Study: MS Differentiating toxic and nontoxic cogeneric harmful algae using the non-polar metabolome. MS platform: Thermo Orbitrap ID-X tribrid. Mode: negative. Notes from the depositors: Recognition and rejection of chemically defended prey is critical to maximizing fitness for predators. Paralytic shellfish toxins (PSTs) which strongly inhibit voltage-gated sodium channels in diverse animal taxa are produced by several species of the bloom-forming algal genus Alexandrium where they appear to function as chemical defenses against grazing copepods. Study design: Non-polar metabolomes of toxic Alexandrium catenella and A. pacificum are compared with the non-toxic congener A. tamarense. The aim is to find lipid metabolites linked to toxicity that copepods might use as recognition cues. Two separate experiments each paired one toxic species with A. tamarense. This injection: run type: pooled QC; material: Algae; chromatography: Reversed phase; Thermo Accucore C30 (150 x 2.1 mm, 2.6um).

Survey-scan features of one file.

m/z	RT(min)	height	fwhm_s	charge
379.134	0.81	3.7e5	4	-
347.090	0.81	3.2e5	5	-
367.116	0.81	3.0e5	7	-
409.127	0.81	3.0e5	7	-
395.129	0.81	2.9e5	6	-
403.117	0.81	2.8e5	4	-
465.154	0.81	2.8e5	6	-
451.138	0.81	2.7e5	7	-
411.179	0.81	2.7e5	4	-
469.133	0.81	2.6e5	7	-
499.144	0.81	2.5e5	4	-
333.075	0.81	2.4e5	5	-
481.222	0.81	2.4e5	8	-
419.112	0.81	2.3e5	3	-
291.101	0.81	2.3e5	3	-
289.085	0.81	2.3e5	5	-
487.179	0.81	2.3e5	2	-
341.056	0.81	2.2e5	3	-
409.181	0.81	2.2e5	5	-
387.122	0.81	2.2e5	4	-
415.122	0.81	2.2e5	6	-
389.101	0.81	2.2e5	2	-
367.098	0.81	2.1e5	4	-
363.085	0.81	2.1e5	6	-
413.106	0.81	2.1e5	6	-
453.138	0.81	2.0e5	3	-
439.156	0.81	1.9e5	3	-
335.108	0.81	1.9e5	4	-
429.102	0.81	1.8e5	2	-
423.124	0.81	1.8e5	2	-
325.087	0.81	1.8e5	3	-
437.140	0.81	1.8e5	3	-
411.127	0.81	1.7e5	6	-
463.138	0.81	1.7e5	7	-
339.121	0.81	1.6e5	3	-
337.087	0.81	1.5e5	3	-
327.120	0.81	1.4e5	4	-
226.979	0.81	1.3e5	3	-
405.132	0.82	7.7e5	8	1
391.153	0.82	7.3e5	8	-
435.179	0.82	7.2e5	8	-
407.184	0.82	6.1e5	7	-
283.119	0.82	5.8e5	9	-
449.159	0.82	5.7e5	6	-
433.164	0.82	5.6e5	7	-
479.206	0.82	5.4e5	8	-
479.170	0.82	4.9e5	6	-
447.180	0.82	4.8e5	8	-
409.145	0.82	4.7e5	6	-
471.149	0.82	4.2e5	6	-
271.119	0.82	4.2e5	8	-
423.161	0.82	4.0e5	6	-
173.030	0.82	3.9e5	9	-
461.159	0.82	3.5e5	7	-
301.129	0.82	3.4e5	8	-
417.132	0.82	3.3e5	6	-
497.165	0.82	3.1e5	6	-
337.124	0.82	3.0e5	5	-
491.170	0.82	3.0e5	9	-
355.140	0.82	3.0e5	9	-
493.222	0.82	3.0e5	9	-
433.127	0.82	2.9e5	4	-
445.164	0.82	2.8e5	8	-
411.161	0.82	2.8e5	6	-
331.140	0.82	2.8e5	9	-
513.160	0.82	2.7e5	6	-
495.201	0.82	2.7e5	9	-
437.177	0.82	2.7e5	8	-
439.174	0.82	2.6e5	10	-
309.111	0.82	2.6e5	8	-
337.142	0.82	2.6e5	8	-
481.185	0.82	2.6e5	8	-
477.154	0.82	2.5e5	6	-
439.123	0.82	2.4e5	4	-
537.212	0.82	2.3e5	7	-
299.114	0.82	2.3e5	8	-
339.103	0.82	2.1e5	4	-
227.060	0.82	2.0e5	8	-
517.186	0.82	2.0e5	7	-
315.108	0.82	2.0e5	7	-
371.127	0.82	1.9e5	4	-
227.093	0.82	1.9e5	3	-
399.127	0.82	1.8e5	6	-
501.193	0.82	1.7e5	3	-
311.046	0.82	1.7e5	3	-
533.181	0.82	1.7e5	5	-
369.088	0.82	1.6e5	5	-
441.102	0.82	1.5e5	3	-
595.260	0.82	1.4e5	4	-
424.146	0.82	1.3e5	2	-
276.954	0.82	1.3e5	4	-
381.132	0.83	5.0e5	7	-
499.181	0.83	4.7e5	7	-
427.122	0.83	4.2e5	6	-
395.148	0.83	3.7e5	8	-
355.072	0.83	3.4e5	7	-
455.154	0.83	3.3e5	6	-
207.837	0.83	3.3e5	8	-
313.130	0.83	3.2e5	9	-
535.196	0.83	3.1e5	9	-
367.153	0.83	3.0e5	6	-
519.201	0.83	2.9e5	9	-
515.176	0.83	2.4e5	6	-
413.143	0.83	2.4e5	6	-
523.196	0.83	2.4e5	4	-
521.181	0.83	2.3e5	4	-
329.124	0.83	2.3e5	8	-
407.166	0.83	1.9e5	5	-
517.230	0.83	1.9e5	10	-
321.092	0.83	1.6e5	7	-
509.181	0.83	1.5e5	4	-
345.111	0.83	1.5e5	3	-
155.071	0.83	1.4e5	3	-
485.165	0.84	6.6e5	7	-
419.148	0.84	6.3e5	7	1
297.134	0.84	6.3e5	8	-
369.155	0.84	4.0e5	8	-
471.186	0.84	3.3e5	6	-
447.143	0.84	3.3e5	6	-
425.159	0.84	3.2e5	6	-
361.150	0.84	2.9e5	8	-
375.158	0.84	2.9e5	7	-
205.840	0.84	2.8e5	9	-
527.176	0.84	2.7e5	6	-
237.044	0.84	2.6e5	8	-
323.127	0.84	2.4e5	6	-
289.130	0.84	2.4e5	10	-
533.217	0.84	2.4e5	9	-
395.184	0.84	2.3e5	7	-
467.187	0.84	2.3e5	8	-
357.069	0.84	2.3e5	4	-
557.221	0.84	2.3e5	5	-
391.134	0.84	2.2e5	8	-
265.109	0.84	2.0e5	8	-
335.150	0.84	2.0e5	6	-
551.228	0.84	1.9e5	8	-
433.208	0.84	1.8e5	12	-
539.176	0.84	1.5e5	3	-
393.114	0.84	1.5e5	4	-
483.186	0.84	1.4e5	6	-
193.816	0.85	6.8e5	6	-
385.187	0.85	5.1e5	8	-
507.201	0.85	5.1e5	9	-
463.211	0.85	4.7e5	8	-
257.104	0.85	4.7e5	9	-
357.155	0.85	4.4e5	9	-
327.145	0.85	4.4e5	9	-
311.150	0.85	4.2e5	9	-
341.124	0.85	4.0e5	8	-
341.160	0.85	4.0e5	9	-
427.198	0.85	3.9e5	7	-
273.135	0.85	3.8e5	8	-
505.186	0.85	3.7e5	9	-
419.184	0.85	3.6e5	7	-
543.207	0.85	3.5e5	4	-
257.140	0.85	3.4e5	8	-
501.235	0.85	3.3e5	10	-
689.404	0.85	3.3e5	6	-
385.150	0.85	3.2e5	8	-
511.181	0.85	3.1e5	5	-
393.150	0.85	3.1e5	7	-
253.109	0.85	3.0e5	8	-
285.135	0.85	2.8e5	8	-
535.233	0.85	2.8e5	8	-
529.192	0.85	2.8e5	7	-
501.160	0.85	2.7e5	6	-
537.249	0.85	2.7e5	6	-
541.192	0.85	2.7e5	6	-
571.201	0.85	2.6e5	4	-
531.246	0.85	2.6e5	11	-
422.167	0.85	2.6e5	8	-
483.224	0.85	2.5e5	9	-
485.201	0.85	2.5e5	4	-
381.150	0.85	2.4e5	7	-
541.228	0.85	2.4e5	4	-
465.172	0.85	2.4e5	6	-
229.108	0.85	2.3e5	6	-
381.168	0.85	2.3e5	6	-
679.375	0.85	2.3e5	6	-
417.169	0.85	2.3e5	7	-
547.233	0.85	2.3e5	8	-
459.149	0.85	2.2e5	4	-
215.093	0.85	2.2e5	8	-
239.761	0.85	2.2e5	4	-
469.208	0.85	2.1e5	10	-
497.335	0.85	2.1e5	6	-
410.167	0.85	2.1e5	7	-
459.180	0.85	2.0e5	8	-
435.161	0.85	2.0e5	6	-
585.254	0.85	2.0e5	4	-
411.166	0.85	2.0e5	8	-
359.126	0.85	1.8e5	5	-
401.137	0.85	1.8e5	4	-
433.089	0.85	1.8e5	3	-
395.171	0.85	1.7e5	9	-
599.232	0.85	1.7e5	3	-
397.164	0.85	1.6e5	4	-
525.197	0.85	1.5e5	3	-
481.170	0.85	1.4e5	4	-
483.149	0.86	6.9e5	6	1
